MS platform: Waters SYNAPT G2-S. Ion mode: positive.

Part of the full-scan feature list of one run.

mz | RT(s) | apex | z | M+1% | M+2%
1047.073 | 354 | 5.2e3 | - | - | -
1102.253 | 355 | 5.4e3 | - | - | -
1047.854 | 355 | 4.9e3 | - | - | -
1177.580 | 357 | 4.9e3 | - | - | -
1097.669 | 371 | 6.9e3 | - | - | -
1100.773 | 371 | 6.8e3 | - | - | -
1039.451 | 371 | 5.6e3 | - | - | -
1169.387 | 373 | 5.0e3 | - | - | -
985.432 | 373 | 2.6e3 | - | - | -
153.127 | 374 | 5.9e3 | - | - | -
135.117 | 374 | 3.6e3 | - | - | -
202.122 | 375 | 5.7e3 | - | - | -
1112.493 | 375 | 2.4e3 | - | - | -
984.852 | 376 | 1.4e3 | - | - | -
344.152 | 376 | 1.3e3 | - | - | -
1039.961 | 376 | 1.3e3 | - | - | -
1166.133 | 377 | 6.3e3 | - | - | -
1181.902 | 377 | 5.9e3 | - | - | -
351.213 | 377 | 2.6e3 | - | - | -
1040.006 | 378 | 5.6e3 | - | - | -
1050.686 | 378 | 3.2e3 | - | - | -
1039.234 | 378 | 2.0e3 | - | - | -
1182.030 | 380 | 6.4e3 | - | - | -
935.663 | 380 | 1.1e3 | - | - | -
237.148 | 382 | 6.5e3 | - | - | -
1182.089 | 382 | 5.9e3 | - | - | -
1166.010 | 382 | 3.1e3 | - | - | -
985.646 | 382 | 1.6e3 | - | - | -
1169.326 | 383 | 4.8e3 | - | - | -
982.114 | 384 | 7.8e2 | - | - | -
1097.841 | 385 | 5.0e3 | - | - | -
1169.205 | 385 | 3.2e3 | - | - | -
985.859 | 386 | 5.1e3 | - | - | -
1097.425 | 386 | 3.6e3 | 3 | 268 | -
1036.736 | 386 | 2.1e3 | - | - | -
1169.392 | 386 | 1.6e3 | - | - | -
1100.772 | 387 | 6.9e3 | - | - | -
1170.202 | 387 | 5.9e3 | - | - | -
1170.140 | 387 | 5.5e3 | 2 | 167 | -
1100.417 | 387 | 3.4e3 | - | - | -
982.270 | 387 | 2.0e3 | - | - | -
1097.899 | 389 | 5.3e3 | - | - | -
301.071 | 389 | 1.4e3 | - | - | -
1169.196 | 390 | 2.4e3 | - | - | -
1170.014 | 390 | 1.7e3 | - | - | -
1039.454 | 390 | 1.6e3 | - | - | -
1039.670 | 390 | 1.6e3 | - | - | -
1153.247 | 391 | 4.4e3 | - | - | -
1166.511 | 391 | 1.4e3 | - | - | -
1168.762 | 391 | 1.3e3 | - | - | -
462.266 | 392 | 2.3e3 | - | - | -
1100.840 | 392 | 1.6e3 | - | - | -
480.275 | 392 | 9.6e2 | - | - | -
516.297 | 392 | 7.5e2 | - | - | -
1100.716 | 393 | 1.8e3 | - | - | -
1040.567 | 393 | 1.8e3 | - | - | -
1050.630 | 393 | 8.9e2 | - | - | -
1100.482 | 394 | 6.6e3 | - | - | -
1101.255 | 394 | 2.7e3 | - | - | -
1166.266 | 394 | 2.1e3 | - | - | -
936.462 | 395 | 5.9e3 | - | - | -
984.799 | 395 | 1.6e3 | - | - | -
1039.351 | 395 | 1.1e3 | - | - | -
982.168 | 395 | 1.1e3 | - | - | -
985.589 | 396 | 4.4e3 | - | - | -
1169.456 | 396 | 1.7e3 | 1 | 60 | -
1039.397 | 396 | 1.7e3 | - | - | -
1040.523 | 396 | 1.6e3 | - | - | -
984.900 | 396 | 1.4e3 | - | - | -
1040.690 | 396 | 8.6e2 | - | - | -
1170.337 | 397 | 2.3e3 | - | - | -
1169.828 | 397 | 8.4e2 | - | - | -
1101.845 | 398 | 5.2e3 | - | - | -
1101.714 | 398 | 4.4e3 | - | - | -
1166.079 | 398 | 2.5e3 | - | - | -
1169.301 | 398 | 7.8e2 | - | - | -
985.799 | 399 | 1.7e3 | - | - | -
1100.895 | 399 | 1.4e3 | - | - | -
1170.638 | 399 | 1.3e3 | - | - | -
936.405 | 399 | 1.0e3 | - | - | -
1036.571 | 399 | 9.2e2 | - | - | -
1101.597 | 400 | 6.6e3 | - | - | -
1100.600 | 400 | 5.2e3 | - | - | -
1101.775 | 400 | 4.9e3 | - | - | -
985.488 | 400 | 3.9e3 | - | - | -
1170.389 | 400 | 2.5e3 | - | - | -
1182.027 | 400 | 8.9e2 | - | - | -
1037.011 | 400 | 8.7e2 | - | - | -
936.312 | 400 | 8.5e2 | - | - | -
1181.840 | 401 | 5.0e3 | - | - | -
1170.695 | 401 | 2.5e3 | - | - | -
1036.623 | 401 | 1.8e3 | - | - | -
1040.627 | 401 | 1.7e3 | - | - | -
1036.789 | 401 | 1.5e3 | - | - | -
1112.492 | 401 | 1.1e3 | - | - | -
984.636 | 401 | 9.9e2 | - | - | -
985.546 | 401 | 7.4e2 | - | - | -
1100.542 | 402 | 1.5e3 | - | - | -
1166.582 | 402 | 1.5e3 | - | - | -
1050.460 | 402 | 1.3e3 | - | - | -
1170.821 | 402 | 1.0e3 | - | - | -
985.691 | 403 | 2.0e3 | - | - | -
1181.583 | 403 | 1.4e3 | - | - | -
1165.949 | 403 | 1.3e3 | - | - | -
1101.498 | 403 | 1.2e3 | - | - | -
250.178 | 403 | 1.1e3 | - | - | -
1112.136 | 403 | 1.1e3 | - | - | -
1112.433 | 403 | 1.0e3 | - | - | -
1101.366 | 405 | 7.0e3 | - | - | -
1097.661 | 405 | 6.9e3 | - | - | -
1101.656 | 405 | 6.8e3 | - | - | -
1101.481 | 405 | 4.1e3 | - | - | -
1097.599 | 405 | 3.2e3 | - | - | -
1112.256 | 405 | 1.7e3 | - | - | -
1169.517 | 405 | 1.3e3 | - | - | -
353.229 | 407 | 3.1e3 | - | - | -
1101.541 | 407 | 2.0e3 | - | - | -
1112.076 | 407 | 1.3e3 | - | - | -
1169.576 | 407 | 1.2e3 | - | - | -
1100.374 | 408 | 1.9e3 | - | - | -
1101.310 | 408 | 1.6e3 | - | - | -
1100.833 | 408 | 1.2e3 | - | - | -
237.148 | 408 | 1.1e3 | - | - | -
984.958 | 409 | 6.7e3 | - | - | -
985.644 | 409 | 5.5e3 | - | - | -
1166.017 | 409 | 1.8e3 | - | - | -
1040.301 | 409 | 1.6e3 | - | - | -
1040.187 | 409 | 1.5e3 | - | - | -
1097.957 | 409 | 1.4e3 | - | - | -
1098.019 | 409 | 1.1e3 | - | - | -
1101.073 | 409 | 1.0e3 | - | - | -
1050.512 | 410 | 1.1e3 | - | - | -
1101.890 | 410 | 9.8e2 | - | - | -
1100.300 | 410 | 9.1e2 | - | - | -
985.435 | 410 | 8.1e2 | - | - | -
985.535 | 411 | 1.9e3 | - | - | -
1100.360 | 411 | 1.7e3 | - | - | -
1169.200 | 411 | 1.6e3 | - | - | -
1040.239 | 411 | 1.5e3 | - | - | -
1097.536 | 411 | 9.9e2 | - | - | -
1169.884 | 411 | 7.3e2 | - | - | -
1181.522 | 411 | 6.9e2 | - | - | -
1170.013 | 412 | 1.3e3 | - | - | -
1097.915 | 412 | 9.7e2 | - | - | -
1170.833 | 412 | 8.5e2 | - | - | -
1039.675 | 412 | 6.9e2 | - | - | -
1112.250 | 413 | 1.3e3 | - | - | -
1181.893 | 413 | 1.2e3 | - | - | -
1101.905 | 413 | 8.5e2 | - | - | -
1182.082 | 413 | 8.0e2 | - | - | -
1169.574 | 413 | 6.6e2 | - | - | -
1101.312 | 414 | 1.5e3 | - | - | -
1169.088 | 414 | 1.5e3 | - | - | -
1097.773 | 414 | 1.4e3 | - | - | -
1166.401 | 415 | 1.4e3 | - | - | -
1166.513 | 415 | 9.7e2 | - | - | -
1100.248 | 415 | 5.6e2 | - | - | -
1169.253 | 417 | 1.3e3 | - | - | -
1101.834 | 417 | 9.1e2 | - | - | -
984.749 | 417 | 7.3e2 | - | - | -
1112.602 | 417 | 7.1e2 | - | - | -
1101.949 | 417 | 5.9e2 | - | - | -
1100.724 | 418 | 1.1e3 | - | - | -
1039.175 | 418 | 6.4e2 | - | - | -
1166.280 | 419 | 1.0e3 | - | - | -
1170.280 | 419 | 5.6e2 | - | - | -
165.127 | 419 | 4.8e2 | - | - | -
1181.648 | 420 | 9.0e2 | - | - | -
1170.461 | 420 | 7.6e2 | - | - | -
332.151 | 421 | 1.6e3 | - | - | -
285.075 | 421 | 9.4e2 | - | - | -
1112.137 | 421 | 8.3e2 | - | - | -
1036.736 | 421 | 6.5e2 | - | - | -
1112.434 | 422 | 9.1e2 | - | - | -
1170.083 | 423 | 6.5e2 | - | - | -
144.992 | 423 | 4.9e2 | - | - | -
982.273 | 424 | 5.6e2 | - | - | -
985.591 | 424 | 5.0e2 | - | - | -
1036.672 | 424 | 4.6e2 | - | - | -
1069.559 | 425 | 7.0e3 | 1 | 50 | -
1040.510 | 425 | 4.5e3 | - | - | -
1100.777 | 425 | 5.4e2 | - | - | -
1100.421 | 425 | 5.1e2 | - | - | -
1101.485 | 426 | 8.9e2 | - | - | -
1170.202 | 426 | 8.7e2 | - | - | -
1166.331 | 426 | 8.5e2 | - | - | -
1097.832 | 426 | 8.1e2 | - | - | -
1181.591 | 426 | 6.3e2 | - | - | -
1169.957 | 426 | 4.9e2 | - | - | -
982.222 | 427 | 7.3e2 | - | - | -
1168.768 | 427 | 6.1e2 | - | - | -
1101.542 | 429 | 8.1e2 | - | - | -
1166.302 | 429 | 3.9e2 | - | - | -
1170.634 | 429 | 3.2e2 | - | - | -
1039.553 | 430 | 1.0e3 | - | - | -
1100.716 | 430 | 5.1e2 | 1 | 97 | -
1112.550 | 430 | 4.2e2 | - | - | -
1100.591 | 431 | 6.4e2 | - | - | -
1169.819 | 431 | 5.1e2 | - | - | -
277.218 | 431 | 3.0e2 | - | - | -
